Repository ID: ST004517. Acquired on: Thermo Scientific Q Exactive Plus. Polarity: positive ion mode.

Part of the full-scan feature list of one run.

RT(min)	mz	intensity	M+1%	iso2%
8.49	488.307	6.2e5	51	-
8.51	465.777	4.0e6	41	-
8.51	960.594	1.9e6	48	14
8.51	503.330	1.7e6	52	-
8.51	724.432	1.1e6	38	11
8.51	362.720	9.6e5	32	-
8.51	430.283	8.0e5	49	-
8.51	491.791	5.2e5	50	-
8.51	421.770	5.2e5	47	-
8.52	541.337	7.6e5	50	-
8.52	532.332	4.4e5	-	-
8.53	351.017	7.7e5	16	-
8.55	470.272	9.1e5	47	-
8.56	481.281	1.3e6	44	-
8.56	174.185	6.9e5	-	-
8.59	127.015	3.5e6	-	-
8.59	228.136	1.8e6	9	-
8.59	205.060	7.2e5	-	-
8.60	113.964	1.2e6	-	-
8.60	563.351	7.3e5	49	-
8.60	510.320	5.4e5	-	-
8.61	487.790	3.8e6	49	-
8.61	468.249	5.1e5	-	-
8.63	479.277	1.9e6	46	-
8.63	513.805	5.0e5	56	-
8.63	694.421	4.7e5	47	-
8.64	431.191	1.8e6	22	-
8.64	525.343	1.7e6	54	-
8.64	1004.621	1.6e6	50	14
8.64	452.296	7.8e5	50	-
8.64	453.173	6.2e5	23	-
8.65	476.249	1.6e6	22	-
8.67	393.246	3.1e6	38	-
8.67	503.294	1.2e6	47	-
8.67	384.733	1.1e6	39	-
8.67	768.459	6.9e5	43	-
8.68	492.285	8.4e5	44	-
8.73	376.220	4.4e5	32	-
8.75	509.804	3.3e6	49	-
8.75	501.290	1.8e6	50	-
8.75	1048.647	1.6e6	48	16
8.75	547.357	1.6e6	60	-
8.75	468.250	6.8e5	30	-
8.75	535.818	6.3e5	51	-
8.76	585.364	6.0e5	61	-
8.77	303.171	2.9e6	-	-
8.77	474.309	8.3e5	54	-
8.79	309.227	4.1e6	15	2
8.79	326.254	1.4e6	18	-
8.79	514.298	6.9e5	55	-
8.81	415.259	3.3e6	42	-
8.81	406.746	1.3e6	36	-
8.81	525.307	1.1e6	52	-
8.83	262.238	5.4e5	-	-
8.84	462.197	4.5e5	-	-
8.85	531.817	3.2e6	50	-
8.85	523.304	1.7e6	51	-
8.85	569.371	1.1e6	56	-
8.85	607.377	5.5e5	61	-
8.85	557.831	4.6e5	62	-
8.85	359.221	4.4e5	50	-
8.87	475.217	1.5e6	25	-
8.87	1092.674	1.1e6	49	18
8.87	520.275	1.0e6	25	-
8.87	430.283	5.2e5	30	-
8.89	496.322	6.8e5	44	-
8.89	512.985	4.7e5	78	-
8.91	536.311	6.8e5	54	-
8.91	547.821	5.5e5	39	-
8.93	281.102	1.6e6	14	-
8.93	324.238	7.2e5	16	-
8.93	304.174	5.4e5	-	-
8.95	547.320	1.1e6	19	-
8.95	751.322	4.8e5	-	-
8.95	422.249	4.6e5	38	-
8.96	553.830	3.0e6	52	-
8.96	437.273	2.9e6	45	-
8.96	545.316	1.7e6	48	-
8.96	428.759	1.6e6	36	-
8.96	249.112	1.4e6	14	-
8.96	379.572	1.2e6	54	-
8.96	373.896	8.7e5	61	-
8.96	591.384	7.5e5	61	-
8.96	420.246	4.9e5	56	-
8.96	579.844	4.6e5	44	-
8.97	390.922	1.3e6	60	-
8.97	1136.700	6.0e5	61	-
8.97	385.247	5.9e5	40	-
8.97	527.661	4.3e5	103	-
9.00	285.133	1.5e6	14	-
9.00	518.335	5.3e5	49	-
9.01	558.325	5.3e5	54	-
9.03	569.333	9.6e5	61	-
9.04	506.223	6.5e5	23	-
9.04	542.336	6.4e5	64	-
9.06	519.243	1.2e6	27	-
9.06	564.302	5.6e5	27	-
9.07	394.247	3.1e6	60	-
9.07	399.923	2.7e6	59	-
9.07	575.843	2.4e6	56	-
9.07	388.571	2.0e6	67	-
9.07	567.330	1.3e6	55	-
9.07	613.397	6.6e5	55	-
9.07	1180.726	5.8e5	54	-
9.07	395.582	4.3e5	45	-
9.08	459.286	2.7e6	43	-
9.08	450.772	1.3e6	43	-
9.08	442.259	5.2e5	-	-
9.08	444.262	5.0e5	40	-
9.11	540.348	4.7e5	57	-
9.11	580.337	4.6e5	64	-
9.14	591.346	8.8e5	59	-
9.15	635.409	4.6e5	72	-
9.16	604.366	4.2e6	64	-
9.16	373.274	3.8e6	27	3
9.16	403.247	3.3e6	59	-
9.16	355.263	1.6e6	26	-
9.16	410.258	8.5e5	47	-
9.16	426.321	4.7e5	-	-
9.18	597.856	2.1e6	60	-
9.18	589.343	1.1e6	56	-
9.19	468.307	7.1e5	26	-
9.19	571.687	5.1e5	66	-
9.20	398.342	2.9e6	29	-
9.20	560.395	2.3e6	34	7
9.20	706.452	2.2e6	46	11
9.20	188.092	1.5e6	-	-
9.20	443.269	9.1e5	57	-
9.20	309.118	8.9e5	-	-
9.20	466.275	5.1e5	41	-
9.20	96.499	4.4e5	-	-
9.22	481.299	2.6e6	48	-
9.22	472.786	1.4e6	44	-
9.22	464.272	4.8e5	48	-
9.23	265.107	9.1e5	-	-
9.23	550.249	6.6e5	-	-
9.24	563.270	9.9e5	32	-
9.26	626.379	3.1e6	61	-
9.26	184.115	2.1e6	7	3
9.26	611.356	9.4e5	52	-
9.26	613.359	8.7e5	60	-
9.26	407.906	5.0e5	64	-
9.26	436.600	4.5e5	64	-
9.27	424.933	2.1e6	63	-
9.27	619.869	1.8e6	53	-
9.27	419.258	8.4e5	51	-
9.27	413.582	7.1e5	59	-
9.28	852.509	2.0e6	51	15
9.30	267.138	6.9e5	-	-
9.30	422.254	5.4e5	-	-
9.30	285.149	4.6e5	-	-
9.32	486.285	4.4e5	72	-
9.34	648.392	2.5e6	60	-
9.34	503.312	2.5e6	47	-
9.34	494.798	1.2e6	51	-
9.34	458.969	5.0e5	83	-
9.34	488.288	4.7e5	50	-
9.35	650.395	3.4e6	62	-
9.35	641.882	1.2e6	65	-
9.35	433.933	1.1e6	64	-
9.35	635.372	7.4e5	64	-
9.35	633.369	6.7e5	57	-
9.36	439.609	3.5e6	59	-
9.36	428.258	1.0e6	73	-
9.36	422.582	8.1e5	66	-
9.38	279.180	8.3e5	14	-
9.38	296.207	5.6e5	15	-
9.39	607.296	9.8e5	31	-
9.39	436.930	6.0e5	-	-
9.39	498.982	4.6e5	75	-
9.39	431.254	4.6e5	61	-
9.40	594.275	7.4e5	24	-
9.40	706.452	5.9e5	39	-
9.42	678.918	2.7e6	65	-
9.42	670.405	1.5e6	70	-
9.42	657.385	7.0e5	58	-
9.42	473.978	6.6e5	-	-
9.42	465.951	5.8e5	64	-
9.43	655.382	5.3e5	64	-
9.44	525.324	2.6e6	49	-
9.44	672.408	2.4e6	67	-
9.44	442.933	1.6e6	62	-
9.44	448.608	1.4e6	81	-
9.44	516.811	1.2e6	52	-
9.44	437.257	1.0e6	75	-
9.44	663.895	8.4e5	70	-
9.44	444.268	5.4e5	52	-
9.44	508.298	5.0e5	48	-
9.46	513.657	5.0e5	-	-
9.47	136.021	2.3e6	6	4
9.47	451.604	8.9e5	67	-
9.47	445.929	6.2e5	72	-
9.47	510.301	5.0e5	52	-
9.48	613.299	9.2e5	34	-
9.48	679.397	6.0e5	67	-
9.48	547.356	5.0e5	42	-
9.50	700.931	2.3e6	77	-
9.50	692.418	1.2e6	62	-
9.50	488.654	6.5e5	50	-
9.51	685.908	6.5e5	83	-
